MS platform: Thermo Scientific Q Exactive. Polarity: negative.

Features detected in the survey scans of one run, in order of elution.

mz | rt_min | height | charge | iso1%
457.070 | 13.57 | 2.5e5 | - | -
258.072 | 13.57 | 1.9e5 | - | -
261.072 | 13.57 | 1.7e5 | - | -
136.023 | 13.57 | 1.6e5 | - | -
116.035 | 13.57 | 1.4e5 | - | -
260.070 | 13.57 | 1.4e5 | - | -
167.011 | 13.57 | 1.2e5 | - | -
160.025 | 13.57 | 1.1e5 | - | -
376.136 | 13.57 | 1.1e5 | - | -
166.081 | 13.60 | 3.2e5 | - | -
249.054 | 13.60 | 2.8e5 | - | -
74.044 | 13.60 | 2.4e5 | - | -
191.019 | 13.60 | 2.4e5 | - | -
101.072 | 13.60 | 2.1e5 | - | -
286.050 | 13.60 | 1.7e5 | - | -
260.057 | 13.60 | 1.5e5 | - | -
229.011 | 13.60 | 1.5e5 | - | -
125.035 | 13.60 | 1.5e5 | - | -
314.097 | 13.60 | 1.4e5 | - | -
205.071 | 13.60 | 1.3e5 | - | -
226.083 | 13.60 | 1.2e5 | - | -
236.987 | 13.63 | 7.5e5 | - | -
404.056 | 13.63 | 3.3e5 | 2 | 65
262.093 | 13.63 | 3.1e5 | - | -
438.082 | 13.63 | 2.9e5 | - | -
382.100 | 13.63 | 2.7e5 | - | -
383.114 | 13.63 | 2.3e5 | - | -
611.144 | 13.63 | 1.9e5 | - | -
808.117 | 13.63 | 1.8e5 | - | -
459.085 | 13.63 | 1.6e5 | - | -
595.203 | 13.63 | 1.5e5 | - | -
131.046 | 13.63 | 1.1e5 | - | -
394.135 | 13.65 | 4.3e5 | - | -
635.142 | 13.65 | 3.3e5 | 1 | 25
279.034 | 13.65 | 2.6e5 | - | -
245.046 | 13.65 | 2.0e5 | - | -
235.991 | 13.65 | 1.8e5 | - | -
280.013 | 13.65 | 1.5e5 | - | -
193.035 | 13.68 | 9.2e5 | 1 | 7
328.058 | 13.68 | 9.2e5 | 1 | 14
246.042 | 13.68 | 8.5e5 | 1 | 13
199.055 | 13.68 | 6.9e5 | - | -
72.993 | 13.68 | 5.7e5 | - | -
147.043 | 13.68 | 5.5e5 | - | -
308.991 | 13.68 | 5.5e5 | - | -
168.027 | 13.68 | 5.3e5 | - | -
288.066 | 13.68 | 4.6e5 | 1 | 8
130.051 | 13.68 | 3.0e5 | - | -
267.072 | 13.68 | 2.8e5 | - | -
293.099 | 13.68 | 2.4e5 | - | -
254.078 | 13.68 | 2.4e5 | - | -
315.081 | 13.68 | 2.1e5 | - | -
196.045 | 13.68 | 1.9e5 | - | -
337.057 | 13.68 | 1.5e5 | - | -
210.088 | 13.68 | 1.4e5 | - | -
475.111 | 13.68 | 1.3e5 | - | -
160.007 | 13.68 | 1.2e5 | - | -
228.099 | 13.68 | 1.2e5 | - | -
521.131 | 13.71 | 5.1e5 | - | -
129.067 | 13.71 | 4.9e5 | - | -
275.021 | 13.71 | 4.2e5 | - | -
100.040 | 13.71 | 3.1e5 | - | -
228.049 | 13.71 | 2.6e5 | - | -
128.081 | 13.71 | 2.3e5 | - | -
102.088 | 13.71 | 2.1e5 | - | -
135.045 | 13.71 | 1.7e5 | - | -
94.972 | 13.71 | 1.7e5 | - | -
228.036 | 13.71 | 1.4e5 | - | -
289.177 | 13.71 | 1.4e5 | - | -
186.038 | 13.71 | 1.4e5 | - | -
143.046 | 13.71 | 1.2e5 | - | -
455.097 | 13.71 | 1.1e5 | - | -
403.148 | 13.73 | 6.6e5 | 1 | 18
563.178 | 13.73 | 5.3e5 | 1 | 19
104.001 | 13.73 | 3.4e5 | - | -
331.055 | 13.73 | 3.3e5 | - | -
276.108 | 13.73 | 3.0e5 | - | -
383.051 | 13.73 | 2.5e5 | - | -
651.115 | 13.73 | 2.5e5 | - | -
491.085 | 13.73 | 2.4e5 | - | -
563.122 | 13.73 | 2.3e5 | - | -
766.106 | 13.73 | 2.0e5 | - | -
88.988 | 13.73 | 1.7e5 | - | -
127.988 | 13.73 | 1.7e5 | - | -
245.114 | 13.73 | 1.5e5 | - | -
102.023 | 13.73 | 1.5e5 | - | -
318.096 | 13.73 | 1.4e5 | - | -
361.138 | 13.76 | 3.1e5 | - | -
292.072 | 13.76 | 2.7e5 | - | -
440.131 | 13.79 | 9.2e5 | 1 | 19
184.001 | 13.79 | 8.8e5 | 1 | 6
244.022 | 13.79 | 5.7e5 | - | -
142.051 | 13.79 | 3.1e5 | - | -
289.044 | 13.79 | 2.9e5 | - | -
114.019 | 13.79 | 1.4e5 | - | -
211.012 | 13.79 | 1.4e5 | - | -
414.093 | 13.82 | 7.7e5 | 1 | 14
198.017 | 13.82 | 7.6e5 | - | -
281.978 | 13.82 | 7.4e5 | - | -
336.050 | 13.82 | 2.4e5 | - | -
401.527 | 13.82 | 1.7e5 | - | -
512.069 | 13.82 | 1.4e5 | - | -
304.115 | 13.84 | 9.4e5 | 1 | 14
120.012 | 13.84 | 7.5e5 | - | -
381.988 | 13.84 | 5.7e5 | 1 | 14
112.937 | 13.84 | 5.5e5 | - | -
353.077 | 13.84 | 4.3e5 | - | -
243.038 | 13.84 | 2.8e5 | - | -
410.002 | 13.84 | 2.5e5 | - | -
295.994 | 13.84 | 2.5e5 | - | -
230.007 | 13.84 | 2.3e5 | - | -
203.067 | 13.84 | 2.2e5 | - | -
106.039 | 13.84 | 1.9e5 | - | -
247.093 | 13.84 | 1.9e5 | - | -
180.077 | 13.84 | 1.9e5 | - | -
136.088 | 13.84 | 1.9e5 | - | -
145.098 | 13.84 | 1.7e5 | - | -
258.038 | 13.84 | 1.7e5 | - | -
379.955 | 13.84 | 1.4e5 | - | -
152.995 | 13.84 | 1.3e5 | - | -
203.991 | 13.84 | 1.3e5 | - | -
239.968 | 13.84 | 1.2e5 | - | -
342.016 | 13.84 | 1.2e5 | - | -
335.064 | 13.84 | 1.2e5 | - | -
105.032 | 13.84 | 1.1e5 | - | -
158.938 | 13.87 | 8.7e5 | - | -
93.046 | 13.87 | 8.5e5 | - | -
267.963 | 13.87 | 7.6e5 | 1 | 8
156.926 | 13.87 | 7.4e5 | - | -
247.033 | 13.87 | 5.8e5 | - | -
281.107 | 13.87 | 5.7e5 | - | -
224.165 | 13.87 | 5.0e5 | - | -
110.072 | 13.87 | 4.7e5 | - | -
302.533 | 13.87 | 4.6e5 | - | -
342.070 | 13.87 | 3.9e5 | - | -
172.001 | 13.87 | 3.8e5 | 1 | 21
137.035 | 13.87 | 3.2e5 | - | -
442.009 | 13.87 | 3.0e5 | - | -
155.059 | 13.87 | 2.7e5 | - | -
297.060 | 13.87 | 2.4e5 | - | -
261.049 | 13.87 | 2.4e5 | - | -
204.986 | 13.87 | 2.2e5 | - | -
272.065 | 13.89 | 7.9e5 | 1 | 9
365.939 | 13.89 | 2.6e5 | - | -
136.051 | 13.89 | 2.4e5 | - | -
650.049 | 13.89 | 1.7e5 | - | -
379.144 | 13.89 | 1.7e5 | - | -
110.985 | 13.92 | 7.0e5 | - | -
644.029 | 13.92 | 6.6e5 | 1 | 25
78.959 | 13.92 | 5.0e5 | - | -
208.962 | 13.92 | 3.1e5 | - | -
457.020 | 13.92 | 2.8e5 | - | -
612.093 | 13.92 | 2.6e5 | - | -
370.042 | 13.92 | 2.4e5 | - | -
299.002 | 13.92 | 2.3e5 | - | -
299.989 | 13.92 | 2.1e5 | - | -
337.945 | 13.92 | 2.0e5 | - | -
742.006 | 13.92 | 1.8e5 | - | -
435.921 | 13.92 | 1.3e5 | - | -
463.916 | 13.92 | 1.2e5 | - | -
230.923 | 13.92 | 1.1e5 | - | -
346.055 | 13.95 | 8.1e5 | 1 | 11
216.027 | 13.95 | 7.9e5 | - | -
252.039 | 13.95 | 6.8e5 | - | -
134.943 | 13.95 | 6.6e5 | - | -
159.965 | 13.95 | 3.6e5 | - | -
397.966 | 13.95 | 2.6e5 | - | -
444.032 | 13.95 | 2.4e5 | - | -
289.995 | 13.95 | 2.4e5 | - | -
268.947 | 13.95 | 2.2e5 | - | -
157.930 | 13.95 | 1.7e5 | - | -
328.900 | 13.95 | 1.6e5 | - | -
169.985 | 13.95 | 1.5e5 | - | -
356.940 | 13.95 | 1.5e5 | - | -
396.979 | 13.95 | 1.2e5 | - | -
440.047 | 13.95 | 1.2e5 | - | -
388.911 | 13.95 | 1.1e5 | - | -
779.962 | 13.95 | 1.1e5 | - | -
137.996 | 13.98 | 5.9e5 | - | -
212.957 | 13.98 | 5.8e5 | - | -
686.810 | 13.98 | 5.5e5 | 1 | 15
354.925 | 13.98 | 5.5e5 | - | -
648.852 | 13.98 | 4.9e5 | - | -
143.970 | 13.98 | 3.9e5 | - | -
96.929 | 13.98 | 3.8e5 | - | -
350.869 | 13.98 | 3.3e5 | - | -
97.977 | 13.98 | 2.8e5 | - | -
394.859 | 13.98 | 2.7e5 | - | -
784.787 | 13.98 | 2.5e5 | - | -
184.092 | 13.98 | 2.1e5 | - | -
650.853 | 13.98 | 2.0e5 | - | -
604.864 | 13.98 | 1.7e5 | - | -
356.922 | 13.98 | 1.3e5 | - | -
352.734 | 13.98 | 1.3e5 | - | -
334.838 | 13.98 | 1.2e5 | - | -
454.917 | 13.98 | 1.2e5 | - | -
550.877 | 14.01 | 7.7e5 | 1 | 11
588.833 | 14.01 | 6.7e5 | 1 | 15
292.914 | 14.01 | 6.0e5 | - | -
256.947 | 14.01 | 3.9e5 | - | -
646.875 | 14.01 | 3.4e5 | - | -
526.823 | 14.01 | 3.4e5 | - | -
430.844 | 14.01 | 3.4e5 | - | -
613.139 | 14.01 | 3.0e5 | - | -
97.959 | 14.01 | 2.7e5 | - | -
274.177 | 14.01 | 2.3e5 | - | -
484.812 | 14.01 | 2.3e5 | - | -
234.891 | 14.01 | 2.2e5 | - | -
492.835 | 14.01 | 2.1e5 | - | -
479.965 | 14.01 | 2.0e5 | - | -
296.882 | 14.01 | 1.6e5 | - | -
468.781 | 14.01 | 1.6e5 | - | -
236.861 | 14.01 | 1.6e5 | - | -
168.066 | 14.01 | 1.5e5 | - | -
448.846 | 14.01 | 1.4e5 | - | -
624.799 | 14.01 | 1.4e5 | - | -
454.880 | 14.01 | 1.2e5 | - | -
301.947 | 14.01 | 1.2e5 | - | -
535.035 | 14.01 | 1.1e5 | - | -
171.006 | 14.03 | 5.2e5 | - | -
252.892 | 14.03 | 3.9e5 | - | -
174.016 | 14.03 | 3.3e5 | - | -
98.964 | 14.03 | 2.6e5 | - | -
263.097 | 14.03 | 2.0e5 | - | -
134.916 | 14.03 | 2.0e5 | - | -
341.108 | 14.03 | 1.8e5 | - | -
79.957 | 14.03 | 1.7e5 | - | -
160.949 | 14.03 | 1.7e5 | - | -
401.129 | 14.03 | 1.6e5 | - | -
352.867 | 14.03 | 1.3e5 | - | -
255.099 | 14.03 | 1.1e5 | - | -
565.047 | 14.06 | 6.4e5 | 1 | 29
568.057 | 14.06 | 6.0e5 | 1 | 28
392.017 | 14.06 | 4.7e5 | - | -
603.003 | 14.06 | 4.1e5 | - | -
606.012 | 14.06 | 3.4e5 | - | -
96.990 | 14.06 | 3.3e5 | - | -
707.000 | 14.06 | 3.0e5 | - | -
700.057 | 14.06 | 2.6e5 | - | -
858.054 | 14.06 | 2.6e5 | - | -
505.978 | 14.06 | 2.1e5 | - | -
798.032 | 14.06 | 2.0e5 | - | -
192.957 | 14.06 | 1.5e5 | - | -
611.023 | 14.06 | 1.3e5 | - | -
165.050 | 14.06 | 1.3e5 | - | -
126.905 | 14.09 | 6.9e5 | - | -
376.905 | 14.09 | 6.4e5 | - | -
323.028 | 14.09 | 6.3e5 | - | -
540.052 | 14.09 | 6.1e5 | - | -
252.485 | 14.09 | 5.1e5 | - | -
490.914 | 14.09 | 4.3e5 | - | -
314.896 | 14.09 | 3.8e5 | - | -
376.022 | 14.09 | 3.6e5 | - | -
216.919 | 14.09 | 3.4e5 | - | -
532.924 | 14.09 | 3.1e5 | - | -
570.063 | 14.09 | 2.8e5 | - | -
394.934 | 14.09 | 2.2e5 | - | -
300.048 | 14.09 | 2.2e5 | - | -
572.859 | 14.09 | 1.8e5 | - | -
412.872 | 14.09 | 1.6e5 | - | -
134.047 | 14.11 | 6.9e5 | - | -
474.940 | 14.11 | 5.5e5 | - | -
158.939 | 14.11 | 5.1e5 | - | -
593.048 | 14.11 | 4.4e5 | - | -
375.037 | 14.11 | 3.4e5 | - | -
463.977 | 14.11 | 3.4e5 | - | -
458.909 | 14.11 | 3.3e5 | - | -
178.963 | 14.11 | 3.2e5 | - | -
298.922 | 14.11 | 2.9e5 | - | -
436.945 | 14.11 | 2.7e5 | - | -
196.994 | 14.11 | 2.7e5 | - | -
284.098 | 14.11 | 2.5e5 | - | -
296.958 | 14.11 | 2.3e5 | - | -
378.961 | 14.11 | 2.3e5 | - | -
376.042 | 14.11 | 1.7e5 | - | -
280.927 | 14.11 | 1.4e5 | - | -
121.040 | 14.11 | 1.4e5 | - | -
99.926 | 14.11 | 1.2e5 | - | -
162.893 | 14.11 | 1.2e5 | - | -
366.015 | 14.11 | 1.1e5 | - | -
196.983 | 14.14 | 9.2e5 | - | -
744.103 | 14.14 | 8.8e5 | 1 | 25
360.932 | 14.14 | 7.9e5 | - | -
333.059 | 14.14 | 6.9e5 | - | -
442.934 | 14.14 | 6.7e5 | - | -
516.950 | 14.14 | 5.5e5 | - | -
87.009 | 14.14 | 4.8e5 | - | -
180.037 | 14.14 | 4.3e5 | - | -
180.041 | 14.14 | 3.8e5 | - | -
359.064 | 14.14 | 3.6e5 | - | -
622.914 | 14.14 | 3.4e5 | - | -
181.035 | 14.14 | 3.2e5 | - | -
540.911 | 14.14 | 3.2e5 | - | -
200.945 | 14.14 | 3.2e5 | - | -
197.048 | 14.14 | 3.1e5 | - | -
215.032 | 14.14 | 2.7e5 | - | -
360.048 | 14.14 | 2.6e5 | - | -
125.024 | 14.14 | 2.4e5 | - | -
220.944 | 14.14 | 2.2e5 | - | -
287.100 | 14.14 | 2.0e5 | - | -
215.014 | 14.14 | 2.0e5 | - | -
251.989 | 14.14 | 1.9e5 | - | -
137.027 | 14.14 | 1.8e5 | - | -
166.983 | 14.14 | 1.8e5 | - | -
176.983 | 14.14 | 1.7e5 | - | -
176.044 | 14.14 | 1.7e5 | - | -
460.962 | 14.14 | 1.5e5 | - | -
227.064 | 14.14 | 1.5e5 | - | -
200.054 | 14.16 | 9.5e5 | - | -
413.170 | 14.16 | 7.5e5 | - | -
275.125 | 14.16 | 6.8e5 | - | -
448.003 | 14.16 | 6.1e5 | - | -
524.937 | 14.16 | 5.8e5 | - | -
328.058 | 14.16 | 5.2e5 | - | -
120.016 | 14.16 | 5.0e5 | - | -
598.953 | 14.16 | 3.1e5 | - | -
156.028 | 14.16 | 3.1e5 | - | -
261.059 | 14.16 | 2.8e5 | - | -
826.106 | 14.16 | 2.7e5 | - | -
302.947 | 14.16 | 2.4e5 | - | -
100.009 | 14.16 | 2.2e5 | - | -
282.948 | 14.16 | 1.6e5 | - | -
214.033 | 14.16 | 1.4e5 | - | -
614.928 | 14.16 | 1.4e5 | - | -
606.940 | 14.18 | 7.9e5 | - | -
688.943 | 14.18 | 6.9e5 | - | -
530.006 | 14.18 | 4.9e5 | - | -
300.001 | 14.18 | 4.5e5 | - | -
540.968 | 14.18 | 4.0e5 | - | -
585.046 | 14.18 | 3.7e5 | - | -
297.106 | 14.18 | 3.5e5 | - | -
548.956 | 14.18 | 3.2e5 | - | -
236.015 | 14.18 | 2.7e5 | - | -
292.020 | 14.18 | 2.6e5 | - | -
410.061 | 14.18 | 2.6e5 | - | -
265.074 | 14.18 | 2.5e5 | - | -
466.953 | 14.18 | 2.5e5 | - | -
384.950 | 14.18 | 2.5e5 | - | -
319.088 | 14.18 | 2.4e5 | - | -
584.958 | 14.18 | 2.1e5 | - | -
584.979 | 14.18 | 2.0e5 | - | -
646.933 | 14.18 | 1.6e5 | - | -
352.212 | 14.18 | 1.4e5 | - | -
309.081 | 14.18 | 1.3e5 | - | -
113.024 | 14.18 | 1.3e5 | - | -
267.090 | 14.18 | 1.3e5 | - | -
448.018 | 14.18 | 1.3e5 | - | -
680.957 | 14.20 | 4.9e5 | - | -
303.011 | 14.20 | 4.8e5 | - | -
607.027 | 14.20 | 4.0e5 | - | -
629.010 | 14.20 | 3.7e5 | - | -
852.948 | 14.20 | 3.6e5 | - | -
568.984 | 14.20 | 3.6e5 | - | -
318.068 | 14.20 | 3.3e5 | - | -
606.998 | 14.20 | 3.3e5 | - | -
268.041 | 14.20 | 3.2e5 | - | -
601.008 | 14.20 | 3.2e5 | - | -
673.972 | 14.20 | 3.1e5 | - | -
157.055 | 14.20 | 3.0e5 | - | -
712.961 | 14.20 | 2.9e5 | - | -
286.973 | 14.20 | 2.5e5 | - | -
201.020 | 14.20 | 2.4e5 | - | -
622.991 | 14.20 | 2.3e5 | - | -
488.006 | 14.20 | 2.1e5 | - | -
258.047 | 14.20 | 2.0e5 | - | -
650.987 | 14.20 | 2.0e5 | - | -
486.982 | 14.20 | 1.9e5 | - | -
204.970 | 14.20 | 1.7e5 | - | -
868.922 | 14.20 | 1.6e5 | - | -
412.166 | 14.20 | 1.5e5 | - | -
535.084 | 14.20 | 1.4e5 | - | -
142.996 | 14.22 | 8.7e5 | - | -
425.080 | 14.22 | 7.4e5 | - | -
122.022 | 14.22 | 6.4e5 | - | -
770.947 | 14.22 | 4.1e5 | - | -
368.977 | 14.22 | 4.0e5 | - | -
225.994 | 14.22 | 2.8e5 | - | -
910.990 | 14.22 | 2.4e5 | - | -
696.930 | 14.22 | 2.0e5 | - | -
228.118 | 14.22 | 1.9e5 | - | -
141.056 | 14.22 | 1.7e5 | - | -
340.050 | 14.22 | 1.6e5 | - | -
836.977 | 14.24 | 8.8e5 | - | -
746.985 | 14.24 | 6.9e5 | - | -
447.062 | 14.24 | 6.9e5 | - | -
918.978 | 14.24 | 6.0e5 | 1 | 18
353.149 | 14.24 | 5.4e5 | - | -
532.982 | 14.24 | 4.9e5 | - | -
350.044 | 14.24 | 4.7e5 | - | -
450.979 | 14.24 | 3.8e5 | - | -
361.992 | 14.24 | 3.8e5 | - | -
762.959 | 14.24 | 3.3e5 | - | -
630.959 | 14.24 | 3.1e5 | 1 | 30
934.952 | 14.24 | 2.8e5 | - | -
495.172 | 14.24 | 2.5e5 | - | -
794.965 | 14.24 | 2.2e5 | - | -
429.023 | 14.24 | 2.1e5 | - | -
942.940 | 14.24 | 2.0e5 | - | -
282.056 | 14.24 | 1.9e5 | - | -
594.989 | 14.24 | 1.9e5 | - | -
